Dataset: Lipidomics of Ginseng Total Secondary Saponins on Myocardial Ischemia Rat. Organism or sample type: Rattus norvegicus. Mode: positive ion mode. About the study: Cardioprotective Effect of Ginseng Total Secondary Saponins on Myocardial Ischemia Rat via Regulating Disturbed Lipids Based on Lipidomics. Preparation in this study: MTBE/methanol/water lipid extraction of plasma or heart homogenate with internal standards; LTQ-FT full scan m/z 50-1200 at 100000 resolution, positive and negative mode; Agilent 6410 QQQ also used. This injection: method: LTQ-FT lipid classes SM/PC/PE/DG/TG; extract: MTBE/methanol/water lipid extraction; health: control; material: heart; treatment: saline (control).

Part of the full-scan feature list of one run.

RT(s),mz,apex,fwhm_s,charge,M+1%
1047,403.233,5.7e3,14,-,-
1048,681.518,7.1e3,13,-,-
1052,566.427,4.5e3,8,-,-
1053,425.215,4.3e3,5,-,-
1056,893.697,3.6e3,6,-,-
1056,898.735,3.0e3,7,-,-
1063,895.714,6.4e3,44,-,-
1063,873.773,5.4e3,17,-,-
1064,897.730,5.7e3,13,-,-
1068,814.660,3.9e3,16,-,-
1068,679.489,3.0e3,12,-,-
1069,697.541,5.6e3,26,-,-
1069,787.604,5.4e3,10,-,-
1074,872.771,6.6e3,5,-,-
1076,849.771,6.8e3,13,-,-
1076,816.582,5.9e3,17,-,-
1076,953.792,5.7e3,9,-,-
1076,681.518,5.0e3,26,-,-
1079,786.601,6.3e3,16,-,-
1079,792.552,5.6e3,14,-,-
1079,906.683,3.4e3,12,-,-
1085,928.666,5.9e3,9,-,-
1087,903.819,3.3e3,15,-,-
1088,877.805,5.8e3,27,-,-
1096,833.584,5.4e3,24,-,-
1099,794.601,5.6e3,19,-,-
1100,425.215,5.6e3,7,-,-
1100,810.600,4.9e3,35,-,-
1102,403.233,5.0e3,8,-,-
1104,906.681,3.7e3,5,-,-
1105,768.553,3.2e3,9,-,-
1107,849.772,3.7e3,9,-,-
1111,851.788,3.9e3,6,-,-
1116,429.240,6.4e3,49,-,-
1121,849.774,5.1e3,12,-,-
1122,987.913,4.9e3,9,-,-
1123,830.551,7.2e3,17,-,-
1124,591.241,3.4e3,6,-,-
1127,403.232,6.8e3,27,-,-
1129,768.553,4.2e3,10,-,-
